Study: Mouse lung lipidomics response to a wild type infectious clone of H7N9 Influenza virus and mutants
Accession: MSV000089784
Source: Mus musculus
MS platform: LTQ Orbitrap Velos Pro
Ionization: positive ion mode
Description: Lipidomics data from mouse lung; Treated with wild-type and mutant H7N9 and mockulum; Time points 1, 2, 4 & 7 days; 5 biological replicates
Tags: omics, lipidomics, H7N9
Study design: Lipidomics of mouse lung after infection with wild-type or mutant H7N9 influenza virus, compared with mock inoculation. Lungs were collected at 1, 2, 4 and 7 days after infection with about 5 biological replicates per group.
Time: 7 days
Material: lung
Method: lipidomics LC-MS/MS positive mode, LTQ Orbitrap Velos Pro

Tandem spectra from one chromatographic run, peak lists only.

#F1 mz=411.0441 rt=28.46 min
{"ions": [[216.9495,100.0],[393.2866,9.4],[329.2327,6.2],[355.1907,4.7],[392.6579,4.6]]}

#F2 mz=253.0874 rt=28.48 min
{"ions": [[211.0337,100.0],[235.2193,93.8],[195.0555,77.7],[217.0974,16.9],[193.1452,13.5],[169.0874,9.9],[225.2010,7.9],[139.1305,6.8],[165.0526,5.8],[175.2047,5.8],[151.1581,5.6],[135.1791,5.2],[196.0206,4.8],[161.1947,4.3],[179.1397,4.3],[155.1819,4.2],[100.1289,3.9],[209.2274,3.8],[123.1340,3.7],[141.1421,3.4],[236.2623,3.0]]}

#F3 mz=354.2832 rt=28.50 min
{"ions": [[103.0664,100.0],[175.0543,66.5],[337.2139,33.8],[336.3585,10.2],[266.9945,9.1],[309.1725,4.5]]}

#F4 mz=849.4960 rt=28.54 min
{"ions": [[831.6121,100.0],[385.2891,65.5],[341.3023,49.0],[342.3244,34.2],[440.4517,32.7],[478.4896,25.9],[439.4388,18.7],[654.6080,15.6],[465.3205,13.0],[483.4702,12.6],[563.5059,11.8],[775.6064,11.1],[311.3177,11.1],[477.4339,11.0],[795.6318,9.5],[593.5248,9.0],[534.2624,8.9],[817.6686,8.4],[293.2955,8.4],[708.6553,8.4],[621.5574,8.2],[664.6268,7.2],[611.5212,7.1],[581.5033,7.1],[832.6375,7.0],[695.5215,6.8],[813.6552,6.7],[482.4372,6.6]]}

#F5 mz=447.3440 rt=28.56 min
{"ions": [[431.0364,100.0],[289.0442,82.5],[141.0076,46.3],[429.3942,23.2],[307.1416,22.6],[85.1151,13.5],[99.0572,12.8],[402.2827,9.6],[384.2246,6.4],[343.0122,4.6],[411.3553,4.4],[148.9817,3.9],[335.2205,3.1],[432.0644,3.1]]}

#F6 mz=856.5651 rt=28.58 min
{"ions": [[838.5874,100.0],[769.5232,26.6],[183.9627,10.6],[671.5608,10.2],[820.5349,9.8],[715.5608,4.3],[824.6162,3.9],[728.5857,3.8],[839.2345,3.3]]}

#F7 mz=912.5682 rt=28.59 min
{"ions": [[509.2006,100.0],[510.2038,96.6],[385.2718,23.4],[527.2103,12.7],[528.2155,8.0],[184.0722,7.9]]}

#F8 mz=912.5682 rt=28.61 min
{"ions": [[385.2658,100.0],[509.2226,45.3],[510.2209,44.4],[849.5231,11.4],[894.5367,10.7],[867.5450,8.4],[831.5698,6.6],[511.2385,5.7],[644.5056,4.2]]}

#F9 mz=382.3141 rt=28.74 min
{"ions": [[103.0748,100.0],[382.3084,17.0],[323.2243,12.5],[341.2352,8.1],[100.1106,5.9],[226.9957,5.7],[123.1143,5.1],[275.8456,4.9],[345.7443,4.8],[124.1071,4.8],[137.0935,4.4],[334.6989,4.2],[364.3315,4.1],[99.0451,3.8],[290.3385,3.6]]}

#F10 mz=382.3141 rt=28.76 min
{"ions": [[103.0714,100.0],[175.1299,50.8],[364.3102,44.5],[337.2543,25.1],[365.2893,14.5],[322.3299,7.5],[323.3611,7.1],[346.3453,6.6],[319.3929,4.4],[324.2954,3.8],[308.3260,3.7]]}

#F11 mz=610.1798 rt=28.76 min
{"ions": [[285.0080,100.0],[355.0677,95.5],[221.0827,58.1],[149.0440,48.3],[299.0600,43.2],[281.0495,32.5],[400.9828,30.6],[239.0934,25.3],[344.9741,15.3],[418.9931,15.0],[266.9975,13.8],[167.0543,13.0],[415.0355,8.2],[225.0418,7.5],[184.0720,7.2],[268.9765,4.2],[359.0259,3.3]]}

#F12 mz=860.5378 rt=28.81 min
{"ions": [[184.0720,100.0],[207.9965,46.0],[677.4716,14.4],[773.5015,13.7],[675.5239,10.6],[341.3015,9.3],[120.9658,7.9],[653.5483,7.7],[719.4770,6.0],[185.0754,5.9],[730.4036,4.0],[285.2281,3.3],[186.0744,3.0]]}

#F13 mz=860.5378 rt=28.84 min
{"ions": [[842.6726,100.0],[675.6263,41.5],[773.6852,25.0],[719.6626,18.7],[688.4757,16.4],[843.7170,13.9],[824.6398,13.9],[801.5615,13.7],[828.6244,9.5],[810.6512,7.3],[817.6689,7.2],[653.7343,6.8],[657.5555,5.9],[665.6911,5.4],[799.6552,5.1],[720.5535,5.0],[800.8256,3.9],[576.3683,3.9],[755.5929,3.8],[392.2830,3.7],[208.0192,3.6],[592.4569,3.6],[469.4369,3.2]]}

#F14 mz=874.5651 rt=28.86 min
{"ions": [[856.6548,100.0],[689.6522,96.5],[733.6033,25.2],[842.7042,23.7],[838.6848,21.6],[787.5770,14.7],[662.5071,11.9],[815.5226,11.8],[824.6859,11.2],[524.3690,11.2],[184.1313,8.5],[708.5052,7.8],[820.6062,7.6],[857.8130,7.2],[800.5455,6.2],[688.5193,5.7],[830.9290,5.7],[674.5728,5.2],[701.6448,5.2],[590.2977,5.1],[614.6433,5.1],[806.7445,4.8],[483.2984,4.7],[675.5433,4.6],[608.5405,3.8],[831.5618,3.8],[702.5671,3.8],[677.6335,3.6]]}

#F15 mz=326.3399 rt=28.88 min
{"ions": [[250.9364,100.0],[308.1658,39.2],[281.1616,32.5],[309.2586,26.3],[284.1841,13.5],[266.1933,10.5],[163.0368,8.9],[182.9762,8.0],[175.0103,6.7],[290.2711,6.6],[268.2239,6.3],[267.1700,5.9],[242.1856,5.3],[291.2940,4.5],[196.0869,3.9],[263.1176,3.8],[179.1028,3.8],[225.0672,3.2]]}

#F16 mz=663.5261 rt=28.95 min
{"ions": [[607.4637,100.0],[645.5388,35.9],[631.6240,22.2],[551.3972,18.0],[603.4869,11.2],[565.5145,9.7],[604.7978,9.5],[646.4138,8.6],[522.4937,7.7],[469.3953,6.1],[478.2387,5.7],[632.4443,5.1],[538.4187,4.9],[619.5991,4.6],[184.0912,4.1],[547.4849,4.0],[618.5536,4.0],[569.3911,4.0],[600.4183,3.7],[309.2147,3.6],[394.9270,3.6],[589.7087,3.4],[365.0506,3.3],[579.1432,3.3],[545.4728,3.0]]}

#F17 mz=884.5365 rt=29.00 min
{"ions": [[866.6364,100.0],[797.6133,92.8],[848.6418,39.7],[699.6277,37.9],[852.6163,16.1],[743.7792,14.3],[867.7981,13.2],[624.6129,10.2],[825.8329,6.6],[825.0118,6.4],[840.6216,6.1],[810.6581,5.8],[826.7023,5.0],[712.3535,4.9],[184.1273,4.8],[623.6157,4.6],[786.7271,4.0],[701.8029,3.9],[506.5251,3.9],[594.3485,3.9],[505.5119,3.8],[521.4985,3.8],[663.7083,3.7],[499.0826,3.6],[682.0559,3.4],[798.4489,3.3],[529.5924,3.3],[553.3505,3.2]]}

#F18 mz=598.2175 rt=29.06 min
{"ions": [[521.1833,100.0],[373.1570,34.3],[520.3842,12.5],[371.1935,10.1],[372.1388,8.7],[505.1975,5.9]]}

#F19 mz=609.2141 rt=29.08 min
{"ions": [[591.4563,100.0],[590.5243,41.8],[183.8991,26.2],[551.3666,23.5],[468.4662,23.2],[592.4568,18.4],[563.5072,17.4],[549.3234,17.3],[424.4229,14.2],[533.4786,12.8],[415.3294,12.0],[564.4568,11.0],[194.9506,10.6],[393.3624,10.4],[545.6384,10.2],[573.5975,10.1],[528.4828,10.0],[267.3062,9.6],[475.4680,9.6],[574.3986,8.3],[566.5497,8.0],[572.6924,8.0],[538.3813,7.9],[511.3694,7.8],[520.3828,7.3],[236.8635,7.2],[476.3115,7.1],[510.5406,6.9]]}

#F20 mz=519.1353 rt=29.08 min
{"ions": [[299.0598,100.0],[281.0493,69.9],[149.0438,58.1],[344.9741,33.7],[415.0351,22.0],[167.0539,13.2],[359.0260,9.6],[221.0831,9.6],[326.9634,8.8],[223.0622,7.6],[341.0155,6.7],[239.0937,4.3],[210.9300,3.7],[437.5253,3.4],[459.2507,3.2],[409.0846,3.0],[225.0412,3.0]]}

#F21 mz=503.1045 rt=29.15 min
{"ions": [[149.0440,100.0],[299.0601,75.9],[281.0495,56.1],[344.9742,45.9],[415.0343,40.7],[167.0543,23.5],[359.0266,20.4],[221.0830,19.8],[341.0158,12.5],[326.9637,12.4],[239.0934,8.2],[147.0648,7.2]]}

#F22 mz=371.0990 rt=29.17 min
{"ions": [[195.0347,100.0],[285.0079,26.8],[116.9674,23.5],[355.0677,13.8],[268.9483,8.3],[310.9948,7.2],[329.0053,4.8],[266.9972,4.8]]}

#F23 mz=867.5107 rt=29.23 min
{"ions": [[849.5896,100.0],[385.2520,98.9],[682.7761,36.9],[507.2773,30.5],[695.5283,27.6],[483.3618,27.5],[506.3342,24.0],[505.3617,20.4],[831.6863,17.7],[482.3274,13.8],[481.2357,12.9],[311.1743,12.7],[832.6180,10.5],[850.5961,9.9],[293.2835,8.4],[835.7352,8.1],[780.7573,7.1],[383.2246,7.0],[769.6182,7.0],[807.7495,6.1],[775.5990,6.1],[808.6127,5.5],[782.2297,5.5],[824.7314,5.4],[621.5635,5.2],[809.7216,5.2],[487.3986,5.1],[823.6436,4.7]]}

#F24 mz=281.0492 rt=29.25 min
{"ions": [[263.1776,100.0],[245.1440,16.5],[235.1890,8.0],[207.1148,6.8],[239.1781,6.6],[223.2275,4.8],[149.1301,4.7],[221.0689,4.3],[109.0987,3.2],[199.0427,3.0]]}

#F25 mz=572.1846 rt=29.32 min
{"ions": [[523.1679,100.0],[554.4929,23.1],[373.1678,16.2],[375.1006,14.0],[522.1395,13.8],[509.5485,12.5],[374.1204,9.4],[555.3695,9.0],[527.5208,6.1],[553.6891,5.9],[540.4063,4.7],[496.4174,4.2],[371.1388,4.0],[563.5057,3.8],[391.2961,3.8],[498.3277,3.7],[372.0826,3.6],[487.4651,3.5],[467.2496,3.3],[526.5421,3.2],[194.9981,3.1],[387.3537,3.0]]}

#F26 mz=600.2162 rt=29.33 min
{"ions": [[523.1470,100.0],[375.1132,18.8],[373.1011,15.4],[374.0926,12.0],[522.2601,11.9],[507.1153,5.2],[582.5132,4.7],[521.1043,3.0]]}

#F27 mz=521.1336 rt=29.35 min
{"ions": [[505.1596,100.0],[283.0303,29.2],[281.0500,25.0],[502.4396,13.4],[282.0666,12.0],[503.4223,8.6],[504.4044,8.4],[366.4384,4.1]]}

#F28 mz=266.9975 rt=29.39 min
{"ions": [[249.1552,100.0],[169.1294,16.8],[211.0613,14.5],[231.1664,14.0],[203.1480,11.7],[239.1584,11.2],[225.0969,10.4],[250.1888,9.2],[123.0395,8.9],[209.1851,8.3],[248.2860,8.1],[221.1988,7.7],[179.1004,6.4],[193.0984,6.3],[213.0893,5.5],[207.0831,5.0],[165.1186,4.0],[134.9689,3.9],[155.0338,3.8],[224.1790,3.8],[95.0940,3.7],[195.2367,3.3],[184.8448,3.3],[99.0298,3.2],[181.1358,3.1]]}

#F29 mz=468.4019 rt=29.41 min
{"ions": [[423.2788,100.0],[450.4055,21.9],[451.3786,19.1],[134.9791,18.7],[391.3856,17.4],[405.3157,6.1],[410.2984,5.7],[424.0481,5.4],[408.3070,3.8]]}

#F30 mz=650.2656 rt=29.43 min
{"ions": [[605.3596,100.0],[632.5793,70.3],[465.3931,33.2],[592.2719,30.2],[590.5590,29.7],[184.0077,29.2],[509.4458,27.7],[519.1420,25.1],[299.1711,23.8],[552.4369,21.4],[239.2738,19.0],[587.4893,18.3],[631.6227,17.2],[573.5499,17.0],[572.8785,12.7],[633.5460,8.8],[317.1935,8.8],[606.4978,8.4],[589.6973,8.3],[615.4257,7.8],[618.8475,7.7],[545.1074,6.9],[488.2532,6.7],[476.8748,6.7],[381.4098,6.5],[555.2120,6.3],[620.2563,6.2],[366.3237,6.2]]}

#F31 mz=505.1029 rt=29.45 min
{"ions": [[149.0440,100.0],[301.0571,38.5],[346.9724,38.3],[299.0594,32.2],[281.0495,29.2],[283.0468,25.8],[151.0406,23.8],[167.0542,21.8],[344.9736,16.0],[300.0609,13.4],[282.0492,12.8],[150.0432,11.2],[221.0826,9.4],[361.0235,9.3],[328.9618,7.8],[343.0141,7.2],[345.9742,6.9],[417.0320,6.9],[120.9653,6.4],[147.0653,5.7],[195.0009,5.7],[169.0516,5.3],[223.0794,5.3],[119.0845,4.9],[239.0935,4.8],[404.2029,4.6],[222.0860,3.8],[241.0889,3.6]]}

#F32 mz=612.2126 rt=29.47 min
{"ions": [[357.0839,100.0],[355.0581,61.0],[356.0699,36.0],[594.5303,13.7],[595.4531,11.8],[549.5087,11.2],[579.3019,11.1],[567.5735,7.8],[507.0612,7.6],[373.1218,7.3],[593.7711,7.1],[281.1360,7.0],[221.1120,5.9],[283.0305,5.1],[223.1179,4.4],[371.2717,4.3],[566.8401,3.8],[576.9584,3.8],[557.2164,3.7],[222.1606,3.5],[267.0726,3.0],[600.0023,3.0]]}

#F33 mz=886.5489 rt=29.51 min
{"ions": [[626.5991,100.0],[509.3262,29.0],[868.6062,25.7],[485.2318,16.4],[625.6270,15.1],[701.6654,13.0],[341.3265,10.6],[850.7507,9.7],[799.6356,7.6],[342.3350,7.6],[854.6887,7.4],[869.6458,4.0],[812.5426,3.8]]}

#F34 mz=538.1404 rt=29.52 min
{"ions": [[419.8499,100.0],[478.8623,64.1],[322.9126,44.5],[360.8366,26.5],[304.9023,24.5],[301.0570,23.4],[149.0439,23.1],[283.0465,19.3],[299.0600,17.8],[417.0319,17.1],[281.0489,15.1],[453.8555,12.0],[263.8992,11.9],[479.8652,11.1],[420.8512,10.6],[435.8461,9.3],[300.0608,9.2],[436.8519,9.1],[394.8426,8.3],[282.0498,7.5],[346.9730,7.2],[151.0407,7.2],[281.9096,5.7],[167.0539,4.8],[184.0720,4.7],[361.0221,4.5],[477.2686,4.2],[437.8607,3.2]]}

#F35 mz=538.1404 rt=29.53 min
{"ions": [[521.0232,100.0],[505.0977,31.2],[282.9980,11.7],[478.8544,9.5],[281.0091,8.9],[477.8733,8.9],[493.4188,8.2],[419.8101,7.5],[519.6749,6.7],[282.0052,5.5],[477.1057,3.9]]}

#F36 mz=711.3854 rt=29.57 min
{"ions": [[653.3965,100.0],[693.4299,28.8],[613.5010,22.2],[348.3126,13.2],[587.5729,10.7],[679.6123,10.2],[630.6847,9.1],[666.5887,8.6],[570.5760,8.3],[651.4758,7.6],[347.3389,7.3],[694.6025,7.2],[648.6038,6.8],[451.6934,5.6],[599.4683,5.3],[363.2787,4.3],[425.2992,4.1],[467.3624,4.1],[636.0178,3.9],[311.2498,3.9],[665.5005,3.7],[479.3382,3.5],[365.3190,3.4],[588.2903,3.3],[506.9978,3.3]]}

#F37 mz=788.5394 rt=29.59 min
{"ions": [[603.5494,100.0],[639.3409,15.6],[183.9797,14.8],[770.6339,11.7],[604.2077,5.1]]}

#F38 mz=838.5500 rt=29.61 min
{"ions": [[653.6023,100.0],[602.3211,27.1],[620.3655,17.7],[820.5356,13.1],[398.1415,10.5],[697.5889,5.7],[782.5785,4.7],[603.3857,4.4],[652.6407,4.2],[621.4241,3.8],[282.1467,3.5],[654.5050,3.2]]}

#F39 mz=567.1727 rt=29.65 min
{"ions": [[548.5016,100.0],[549.4395,97.7],[522.2501,48.3],[184.1466,28.7],[521.5413,20.2],[503.7598,16.5],[509.4654,16.1],[507.4401,15.2],[523.3781,12.8],[531.5103,10.7],[495.5257,10.5],[296.9106,10.2],[506.3913,9.2],[281.0728,8.8],[485.4798,8.4],[532.4878,7.7],[550.6067,7.6],[504.7742,7.4],[298.0774,7.3],[282.1906,7.2],[426.3955,6.4],[481.2544,5.9],[473.3264,5.5],[185.0566,5.3],[195.1286,4.9],[327.2626,4.8],[325.2955,4.8],[310.3650,4.6]]}

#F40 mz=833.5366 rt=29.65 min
{"ions": [[184.0721,100.0],[219.1729,31.1],[355.0677,11.9],[746.4749,9.9],[356.0694,7.9],[185.0763,7.5],[299.0612,6.0],[155.0090,5.7],[131.0847,4.8],[221.0820,4.5],[359.0247,3.9],[281.0499,3.9],[149.0431,3.6],[163.1114,3.3],[285.0051,3.2],[225.0409,3.1]]}

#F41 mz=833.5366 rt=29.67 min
{"ions": [[815.6597,100.0],[747.5704,99.0],[648.6903,89.4],[355.0755,53.4],[219.2020,43.4],[356.1525,43.4],[746.6122,32.9],[770.6482,29.3],[692.5856,29.1],[797.6165,28.4],[801.6459,28.4],[816.5188,25.3],[760.5935,24.2],[649.6334,22.4],[773.5800,21.9],[184.0625,21.3],[704.5173,19.7],[524.2618,19.3],[745.6355,19.1],[647.6442,17.3],[341.1609,15.7],[683.5845,15.3],[674.5066,14.4],[783.6761,13.5],[765.5933,13.3],[736.6898,13.2],[643.4508,12.5],[703.6829,12.4]]}

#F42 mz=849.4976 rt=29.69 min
{"ions": [[831.5107,100.0],[385.2128,74.8],[465.3026,17.2],[311.2282,16.4],[757.5771,15.6],[440.4041,14.6],[341.1681,11.8],[342.2767,11.7],[664.4590,11.0],[775.5332,10.4],[708.6041,9.7],[387.2347,9.3],[581.3539,9.2],[383.2828,8.7],[293.1570,8.6],[608.2462,8.5],[773.6057,8.5],[762.5087,7.9],[813.6353,7.6],[695.5209,7.6],[521.3947,7.3],[789.8273,7.0],[832.6411,6.6],[799.5613,6.2],[725.4147,5.9],[621.5492,5.9],[646.4469,5.8],[781.5520,5.7]]}

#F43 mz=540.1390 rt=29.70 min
{"ions": [[523.3159,100.0],[522.6570,68.7],[495.3404,59.5],[506.9981,51.8],[477.4136,42.7],[521.4888,15.8],[340.3836,15.3],[479.3410,11.6],[283.1130,11.6],[480.2768,11.6],[481.0243,9.4],[482.4214,9.2],[285.1471,8.8],[504.2736,8.0],[464.4866,7.0],[459.5089,6.2],[327.1950,6.2],[253.1223,5.2],[423.3826,5.1],[282.2230,5.0],[284.0742,4.4],[496.2260,4.0],[311.1104,3.7],[405.4478,3.7],[293.0752,3.3],[355.2697,3.1],[508.3795,3.0]]}

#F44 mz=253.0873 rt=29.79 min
{"ions": [[235.1626,100.0],[210.9432,79.6],[194.9758,77.8],[59.0798,43.8],[192.9777,21.3],[217.2278,20.8],[207.2291,10.9],[197.0875,8.3],[236.1156,7.6],[168.9866,6.6],[175.0823,6.0],[147.0509,5.7],[211.7528,5.3],[113.1339,3.7],[151.0787,3.6],[191.1628,3.6],[207.9312,3.4],[189.2130,3.4],[161.1382,3.3]]}

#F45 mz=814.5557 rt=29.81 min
{"ions": [[629.6211,100.0],[796.5833,35.4],[673.5984,16.3],[184.0326,4.7],[628.6094,4.5],[778.5651,3.6]]}

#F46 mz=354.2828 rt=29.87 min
{"ions": [[103.0761,100.0],[175.0989,66.8],[337.2473,31.8],[267.0106,8.7],[336.3271,8.4],[309.3218,4.0]]}

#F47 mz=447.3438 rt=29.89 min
{"ions": [[431.0881,100.0],[289.0815,98.4],[141.0284,78.8],[307.1455,38.6],[429.3091,25.0],[85.0535,15.2],[391.0332,10.2],[430.2414,6.7],[387.2809,6.6],[148.9594,5.7],[402.2649,5.4],[343.0750,4.8],[357.0822,4.3],[389.2272,3.6],[373.1810,3.4],[166.9657,3.1]]}

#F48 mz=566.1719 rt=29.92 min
{"ions": [[548.4194,100.0],[521.2387,69.4],[183.9795,23.6],[547.4404,15.3],[372.1736,14.9],[549.5029,13.9],[281.0830,11.4],[425.3801,10.9],[297.1333,10.8],[550.2909,10.1],[503.4830,9.4],[371.1502,9.0],[392.2935,8.3],[520.3806,7.7],[298.9886,6.8],[506.4122,5.9],[502.6779,5.3],[433.3235,5.0],[449.4444,4.7],[505.4095,4.7],[355.2609,4.6],[257.1929,4.5],[193.0920,4.4],[530.9232,4.4],[320.1712,4.4],[431.3589,4.3],[507.1997,3.9],[378.1741,3.7]]}

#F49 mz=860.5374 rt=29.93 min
{"ions": [[842.7043,100.0],[675.6545,35.1],[828.5424,19.7],[773.5559,18.3],[824.5886,17.3],[719.5684,16.5],[801.5624,8.3],[816.8196,6.6],[720.5792,5.8],[762.6379,5.7],[843.7556,5.0],[704.6499,4.7],[642.4044,4.0],[817.5876,3.8],[183.9826,3.6],[665.6718,3.0]]}

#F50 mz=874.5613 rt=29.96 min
{"ions": [[856.7317,100.0],[689.6613,85.6],[702.5320,75.0],[824.6544,69.0],[842.7067,40.6],[756.6146,24.9],[815.6285,24.8],[787.5492,23.3],[806.7372,18.8],[184.0859,16.3],[733.5925,16.0],[678.6025,12.2],[838.7604,10.6],[524.4698,8.2],[814.8964,7.1],[828.6191,6.4],[622.5275,6.3],[789.6594,5.6],[648.5471,4.9],[464.4613,4.8],[816.8685,4.5],[820.5175,4.3],[716.6479,4.2],[754.3654,4.2],[830.9066,4.2],[661.5303,4.1],[825.4724,4.0],[760.6205,3.9]]}

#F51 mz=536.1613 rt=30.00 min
{"ions": [[299.0602,100.0],[281.0496,77.5],[415.0344,59.7],[149.0440,51.7],[359.0266,16.9],[476.8676,15.9],[344.9744,15.3],[221.0828,11.9],[341.0162,11.3],[223.0622,10.9],[167.0543,10.6],[417.8551,8.7],[503.1037,7.5],[239.0935,5.7],[326.9634,4.4],[147.0649,4.0]]}
